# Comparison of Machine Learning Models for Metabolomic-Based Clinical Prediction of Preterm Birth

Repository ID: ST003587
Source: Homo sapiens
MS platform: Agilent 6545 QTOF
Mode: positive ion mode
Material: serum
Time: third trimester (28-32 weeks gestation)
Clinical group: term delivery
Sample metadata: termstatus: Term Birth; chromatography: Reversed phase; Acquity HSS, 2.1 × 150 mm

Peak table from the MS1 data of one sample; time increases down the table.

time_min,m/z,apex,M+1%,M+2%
3.98,229.141,6.0e2,-,-
3.98,144.081,3.2e3,14,-
3.98,183.101,3.2e3,-,-
3.98,589.319,2.9e3,28,-
3.98,499.252,1.6e3,28,-
3.98,183.063,6.6e2,-,-
3.98,409.203,5.2e2,-,-
3.98,360.188,5.0e2,-,-
3.98,284.161,5.0e2,-,-
3.99,478.251,1.4e3,-,-
3.99,501.267,7.6e2,-,-
3.99,548.293,6.3e2,-,-
3.99,218.138,6.3e2,-,-
3.99,323.196,6.0e2,-,-
3.99,154.086,5.7e2,-,-
3.99,299.140,5.6e2,-,-
3.99,221.128,5.0e2,-,-
4.00,654.346,2.1e3,31,-
4.00,764.429,1.3e3,-,-
4.00,189.014,9.1e2,-,-
4.00,543.306,4.5e2,-,-
4.00,388.219,2.3e3,18,-
4.00,559.309,1.9e3,32,-
4.00,386.204,1.9e3,20,-
4.00,603.334,5.8e2,-,-
4.00,631.330,5.1e2,-,-
4.00,158.047,4.9e2,-,-
4.00,686.372,4.9e2,-,-
4.01,151.073,1.5e3,-,-
4.01,113.096,6.9e2,-,-
4.01,265.104,5.5e2,-,-
4.01,179.068,2.0e3,-,-
4.01,305.148,7.7e2,-,-
4.01,427.230,5.8e2,-,-
4.01,557.293,5.8e2,-,-
4.01,444.245,5.2e2,-,-
4.01,601.319,5.2e2,-,-
4.02,728.382,1.2e3,36,-
4.02,199.058,7.4e2,-,-
4.02,301.152,6.5e2,-,-
4.02,290.159,5.2e2,-,-
4.02,473.272,4.9e2,-,-
4.02,239.089,2.9e3,-,-
4.02,390.248,1.7e3,16,-
4.02,612.334,6.9e2,-,-
4.02,358.206,4.7e2,-,-
4.03,363.161,2.3e3,16,-
4.03,192.099,7.6e2,-,-
4.03,317.154,4.8e2,-,-
4.03,253.104,1.8e3,-,-
4.03,839.450,7.2e2,-,-
4.03,307.162,7.0e2,-,-
4.03,204.100,4.6e2,-,-
4.04,700.387,2.7e3,32,-
4.05,251.088,1.0e3,-,-
4.05,667.377,9.0e2,-,-
4.05,253.163,6.0e2,-,-
4.05,196.058,5.2e2,-,-
4.05,270.191,8.4e2,-,-
4.05,190.084,8.0e2,-,-
4.05,536.270,6.5e2,-,-
4.05,202.084,5.5e2,-,-
4.05,174.112,5.1e2,-,-
4.06,196.096,2.1e3,-,-
4.06,259.115,1.9e3,-,-
4.06,308.688,5.0e2,-,-
4.06,213.073,2.1e3,-,-
4.06,189.050,6.1e2,-,-
4.06,152.107,5.7e2,-,-
4.07,463.290,1.2e3,34,-
4.07,155.107,8.1e2,-,-
4.07,165.048,6.8e2,-,-
4.07,595.327,6.5e2,-,-
4.08,616.368,1.6e3,35,-
4.08,97.065,1.1e3,-,-
4.08,260.185,5.0e2,-,-
4.08,115.075,4.7e2,-,-
4.08,185.079,3.0e3,-,-
4.08,100.076,2.9e3,-,-
4.08,524.283,1.6e3,40,-
4.08,211.058,5.3e2,-,-
4.09,331.135,5.8e2,-,-
4.09,208.155,4.6e2,-,-
4.10,377.141,3.2e3,12,-
4.10,243.120,3.0e3,13,-
4.10,191.127,9.8e2,-,-
4.10,372.186,5.7e2,-,-
4.10,219.099,7.3e2,-,-
4.10,335.659,4.8e2,-,-
4.11,594.325,2.2e3,-,-
4.11,275.080,1.7e3,-,-
4.11,115.040,9.8e2,-,-
4.11,189.014,6.9e2,-,-
4.11,414.199,4.7e2,-,-
4.11,255.120,1.2e3,-,-
4.11,289.152,9.1e2,-,-
4.11,127.039,7.3e2,-,-
4.11,398.204,6.8e2,-,-
4.11,113.024,5.9e2,-,-
4.12,613.266,8.7e2,-,-
4.12,289.125,7.7e2,-,-
4.12,632.363,7.2e2,-,-
4.12,402.199,4.6e2,-,-
4.12,542.301,1.6e3,-,-
4.12,441.246,1.6e3,-,-
4.12,519.315,5.5e2,-,-
4.12,126.059,4.7e2,-,-
4.12,121.101,4.7e2,-,-
4.13,264.125,2.7e3,-,-
4.13,127.056,1.2e3,-,-
4.13,255.084,1.2e3,-,-
4.13,260.166,1.0e3,-,-
4.13,227.125,9.2e2,-,-
4.13,116.106,6.4e2,-,-
4.13,123.091,6.1e2,-,-
4.13,161.560,4.8e2,-,-
4.14,472.241,7.2e2,-,-
4.14,188.066,6.1e2,-,-
4.14,186.068,2.0e3,-,-
4.14,141.091,7.6e2,-,-
4.14,126.091,4.9e2,-,-
4.14,215.091,4.8e2,-,-
4.15,193.084,3.0e3,10,-
4.15,202.084,2.4e3,11,-
4.15,251.124,5.5e2,-,-
4.16,241.104,3.1e3,12,-
4.16,163.073,1.4e3,-,-
4.16,271.115,9.0e2,-,-
4.16,371.227,8.7e2,-,-
4.16,127.074,1.1e3,-,-
4.17,201.110,9.8e2,-,-
4.17,183.033,7.0e2,-,-
4.17,112.533,6.6e2,-,-
4.17,99.080,5.3e2,-,-
4.17,263.138,4.6e2,-,-
4.17,221.128,1.7e3,-,-
4.17,189.050,1.6e3,-,-
4.18,753.449,1.4e3,35,-
4.18,287.102,1.1e3,-,-
4.18,200.164,1.1e3,-,-
4.18,322.212,7.7e2,-,-
4.18,173.081,6.0e2,-,-
4.18,253.154,1.5e3,-,-
4.18,202.596,5.7e2,-,-
4.19,160.133,2.6e3,-,-
4.19,165.052,1.3e3,-,-
4.19,207.107,9.8e2,-,-
4.19,105.033,9.0e2,-,-
4.19,114.128,8.8e2,-,-
4.19,626.351,2.5e3,33,-
4.19,539.269,2.4e3,57,-
4.19,333.147,1.7e3,-,-
4.19,275.138,7.8e2,-,-
4.19,180.066,6.0e2,-,-
4.20,509.272,9.2e2,36,-
4.20,812.458,8.0e2,-,-
4.21,197.115,3.1e3,15,-
4.21,345.178,1.1e3,-,-
4.21,291.167,1.7e3,-,-
4.21,778.444,5.4e2,-,-
4.22,191.029,8.6e2,-,-
4.22,136.562,6.1e2,-,-
4.22,278.099,1.3e3,-,-
4.22,210.170,9.2e2,-,-
4.22,364.222,9.2e2,-,-
4.22,117.091,8.9e2,-,-
4.22,294.085,6.7e2,-,-
4.23,345.082,6.6e2,-,-
4.23,213.012,6.2e2,-,-
4.23,59.049,6.1e2,-,-
4.23,231.099,5.9e2,-,-
4.23,269.136,3.0e3,14,-
4.23,148.562,1.5e3,-,-
4.23,610.319,7.1e2,-,-
4.24,222.149,5.2e2,-,-
4.24,453.242,4.7e2,-,-
4.24,301.095,1.0e3,-,-
4.24,614.780,4.9e2,81,-
4.25,513.303,6.9e2,-,-
4.25,659.361,5.6e2,-,-
4.25,287.145,5.3e2,-,-
4.25,299.078,5.3e2,-,-
4.25,415.511,5.0e2,-,-
4.26,811.455,2.2e3,-,-
4.26,229.104,1.7e3,-,-
4.26,217.098,7.3e2,-,-
4.26,116.550,7.0e2,-,-
4.26,129.091,5.9e2,-,-
4.26,538.299,4.5e2,-,-
4.26,635.351,1.5e3,42,-
4.26,253.141,1.2e3,-,-
4.26,364.724,5.2e2,-,-
4.26,353.491,5.1e2,62,-
4.26,657.292,4.8e2,-,-
4.26,380.253,4.5e2,-,-
4.27,675.816,2.0e3,62,-
4.27,668.364,5.9e2,-,-
4.27,714.402,5.1e2,-,-
4.27,203.139,2.6e3,-,-
4.27,705.393,1.6e3,-,-
